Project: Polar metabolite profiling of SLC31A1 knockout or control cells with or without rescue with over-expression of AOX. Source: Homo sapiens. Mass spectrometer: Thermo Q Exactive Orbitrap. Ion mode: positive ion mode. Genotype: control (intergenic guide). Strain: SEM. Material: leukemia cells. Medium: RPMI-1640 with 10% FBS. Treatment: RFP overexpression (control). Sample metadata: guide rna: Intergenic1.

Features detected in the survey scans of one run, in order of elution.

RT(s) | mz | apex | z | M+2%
557 | 384.113 | 5.3e4 | - | -
557 | 290.269 | 5.2e4 | - | -
558 | 101.060 | 1.6e5 | - | -
558 | 507.113 | 1.4e5 | - | -
558 | 412.040 | 1.3e5 | - | -
558 | 214.091 | 9.4e4 | - | -
558 | 470.112 | 8.8e4 | - | -
558 | 371.059 | 8.3e4 | - | -
558 | 150.076 | 6.0e4 | - | -
558 | 382.096 | 4.8e4 | - | -
558 | 222.097 | 4.8e4 | - | -
560 | 88.112 | 1.5e5 | - | -
560 | 148.070 | 1.3e5 | - | -
560 | 528.156 | 1.1e5 | - | -
560 | 371.040 | 1.0e5 | - | -
560 | 332.077 | 9.0e4 | - | -
560 | 526.140 | 7.8e4 | - | -
560 | 346.061 | 7.6e4 | - | -
560 | 358.097 | 7.4e4 | - | -
560 | 617.107 | 6.3e4 | - | -
560 | 139.050 | 5.6e4 | - | -
560 | 485.089 | 5.1e4 | - | -
560 | 500.161 | 4.2e4 | - | -
561 | 172.060 | 2.7e5 | - | -
561 | 85.028 | 2.2e5 | - | -
561 | 537.041 | 2.2e5 | 1 | -
561 | 554.132 | 1.5e5 | - | -
561 | 365.069 | 1.2e5 | - | -
561 | 80.049 | 1.1e5 | - | -
561 | 192.024 | 1.0e5 | - | -
561 | 96.044 | 1.0e5 | - | -
561 | 359.059 | 1.0e5 | - | -
561 | 89.055 | 9.8e4 | - | -
561 | 227.114 | 9.6e4 | - | -
561 | 189.087 | 9.6e4 | - | -
561 | 510.144 | 7.5e4 | - | -
561 | 358.072 | 7.5e4 | - | -
561 | 115.123 | 7.2e4 | - | -
563 | 130.011 | 3.0e5 | - | -
563 | 317.082 | 2.1e5 | - | -
563 | 130.090 | 2.0e5 | - | -
563 | 556.148 | 1.5e5 | - | -
563 | 449.068 | 1.4e5 | - | -
563 | 146.165 | 1.3e5 | - | -
563 | 153.071 | 1.2e5 | - | -
563 | 494.150 | 1.1e5 | - | -
563 | 75.031 | 9.6e4 | - | -
563 | 470.149 | 9.6e4 | - | -
563 | 130.065 | 8.9e4 | - | -
563 | 480.134 | 8.4e4 | - | -
563 | 479.131 | 8.0e4 | - | -
563 | 130.035 | 7.8e4 | - | -
563 | 130.059 | 7.2e4 | - | -
563 | 163.075 | 5.6e4 | - | -
563 | 163.079 | 5.3e4 | - | -
563 | 242.077 | 5.1e4 | - | -
563 | 419.059 | 4.3e4 | - | -
564 | 295.112 | 2.4e5 | - | -
564 | 602.155 | 1.4e5 | - | -
564 | 226.038 | 1.2e5 | - | -
564 | 177.090 | 1.0e5 | - | -
564 | 227.103 | 9.7e4 | - | -
564 | 572.142 | 9.4e4 | - | -
564 | 583.160 | 6.9e4 | - | -
564 | 512.124 | 6.8e4 | - | -
564 | 530.171 | 6.8e4 | - | -
566 | 148.052 | 3.1e5 | - | -
566 | 238.045 | 2.3e5 | - | -
566 | 475.047 | 2.2e5 | - | -
566 | 574.158 | 1.3e5 | - | -
566 | 79.043 | 5.1e4 | - | -
567 | 148.012 | 2.9e5 | - | -
567 | 538.136 | 1.6e5 | - | -
567 | 198.053 | 1.6e5 | - | -
567 | 110.060 | 5.1e4 | - | -
569 | 516.152 | 3.0e5 | - | -
569 | 399.128 | 2.9e5 | - | -
569 | 436.106 | 1.5e5 | - | -
570 | 173.201 | 2.0e5 | - | -
570 | 122.096 | 1.8e5 | - | -
570 | 395.159 | 1.7e5 | - | -
570 | 340.027 | 1.6e5 | - | -
570 | 642.136 | 1.3e5 | - | -
570 | 144.138 | 1.0e5 | - | -
570 | 446.067 | 9.5e4 | - | -
571 | 184.101 | 2.8e5 | - | -
571 | 184.091 | 2.5e5 | - | -
571 | 184.048 | 2.5e5 | - | -
571 | 71.073 | 2.4e5 | - | -
571 | 184.045 | 2.1e5 | - | -
571 | 184.050 | 1.8e5 | - | -
571 | 893.175 | 1.2e5 | - | -
571 | 132.102 | 8.3e4 | - | -
573 | 80.973 | 2.4e5 | - | -
573 | 144.066 | 1.6e5 | - | -
573 | 76.458 | 8.7e4 | - | -
574 | 242.126 | 2.7e5 | - | -
574 | 263.049 | 2.0e5 | - | -
574 | 128.143 | 2.0e5 | - | -
574 | 124.039 | 1.3e5 | - | -
574 | 178.123 | 1.1e5 | - | -
576 | 113.107 | 2.7e5 | - | -
576 | 871.193 | 2.3e5 | - | -
576 | 76.458 | 1.6e5 | - | -
576 | 166.062 | 1.3e5 | - | -
576 | 159.186 | 9.4e4 | - | -
576 | 265.112 | 8.0e4 | - | -
577 | 463.088 | 2.3e5 | - | -
577 | 71.073 | 2.3e5 | - | -
577 | 321.044 | 1.9e5 | - | -
577 | 321.053 | 1.6e5 | - | -
577 | 376.025 | 1.3e5 | - | -
579 | 477.080 | 2.2e5 | - | -
579 | 306.074 | 1.7e5 | - | -
579 | 172.061 | 1.2e5 | - | -
579 | 345.104 | 1.0e5 | - | -
579 | 369.118 | 9.8e4 | - | -
579 | 155.045 | 8.6e4 | - | -
579 | 435.092 | 8.3e4 | - | -
580 | 301.052 | 1.0e5 | - | -
580 | 543.027 | 8.7e4 | - | -
582 | 124.087 | 2.9e5 | - | -
582 | 184.052 | 2.3e5 | - | -
582 | 378.067 | 1.4e5 | - | -
582 | 140.011 | 1.3e5 | - | -
582 | 141.138 | 9.8e4 | - | -
582 | 115.123 | 8.9e4 | - | -
582 | 448.047 | 8.1e4 | - | -
583 | 71.073 | 1.7e5 | - | -
583 | 220.082 | 1.6e5 | - | -
583 | 356.085 | 1.2e5 | - | -
583 | 166.063 | 1.1e5 | - | -
583 | 184.103 | 9.9e4 | - | -
583 | 309.226 | 6.8e4 | - | -
583 | 364.123 | 6.2e4 | - | -
585 | 130.055 | 1.5e5 | - | -
585 | 414.123 | 1.4e5 | - | -
585 | 361.075 | 9.2e4 | - | -
585 | 165.113 | 8.1e4 | - | -
585 | 262.092 | 7.9e4 | - | -
585 | 540.156 | 7.3e4 | - | -
585 | 556.148 | 7.0e4 | - | -
585 | 150.027 | 5.7e4 | - | -
586 | 932.095 | 2.7e5 | 1 | -
586 | 446.093 | 1.5e5 | - | -
586 | 633.079 | 1.3e5 | - | -
586 | 336.139 | 1.1e5 | - | -
586 | 602.155 | 9.5e4 | - | -
586 | 188.091 | 9.0e4 | - | -
586 | 205.191 | 7.5e4 | - | -
586 | 84.064 | 5.8e4 | - | -
588 | 331.065 | 1.4e5 | - | -
588 | 398.127 | 7.6e4 | - | -
588 | 154.050 | 5.1e4 | - | -
588 | 209.044 | 5.0e4 | - | -
589 | 308.097 | 1.7e5 | - | -
589 | 156.029 | 9.6e4 | - | -
589 | 410.072 | 8.3e4 | - | -
589 | 157.134 | 8.0e4 | - | -
589 | 97.027 | 6.9e4 | - | -
589 | 384.093 | 6.1e4 | - | -
591 | 877.039 | 2.5e5 | - | -
591 | 277.055 | 1.8e5 | - | -
591 | 97.028 | 1.7e5 | - | -
591 | 660.041 | 1.6e5 | 1 | -
591 | 465.991 | 1.4e5 | - | -
591 | 184.100 | 1.3e5 | - | -
591 | 574.159 | 1.2e5 | - | -
591 | 72.044 | 1.0e5 | - | -
591 | 752.064 | 1.0e5 | - | -
591 | 128.034 | 8.6e4 | - | -
591 | 425.128 | 8.6e4 | - | -
591 | 166.050 | 8.3e4 | - | -
591 | 208.154 | 7.3e4 | - | -
591 | 161.165 | 6.0e4 | - | -
591 | 158.081 | 5.6e4 | - | -
591 | 114.055 | 4.1e4 | - | -
592 | 184.138 | 3.3e5 | - | -
592 | 392.117 | 2.2e5 | - | -
592 | 205.082 | 1.8e5 | - | -
592 | 148.055 | 1.8e5 | - | -
592 | 489.114 | 1.7e5 | - | -
592 | 352.122 | 1.2e5 | - | -
592 | 332.097 | 9.4e4 | - | -
592 | 74.023 | 9.4e4 | - | -
592 | 576.175 | 7.0e4 | - | -
592 | 214.071 | 6.8e4 | - | -
592 | 95.006 | 5.9e4 | - | -
592 | 290.086 | 5.8e4 | - | -
592 | 310.112 | 5.8e4 | - | -
592 | 107.008 | 5.7e4 | - | -
592 | 142.050 | 4.9e4 | - | -
592 | 184.027 | 4.7e4 | - | -
592 | 228.050 | 4.5e4 | - | -
594 | 347.096 | 3.3e5 | - | -
594 | 472.128 | 3.0e5 | - | -
594 | 506.013 | 2.0e5 | - | -
594 | 320.108 | 1.5e5 | - | -
594 | 405.008 | 1.3e5 | - | -
594 | 160.060 | 1.1e5 | - | -
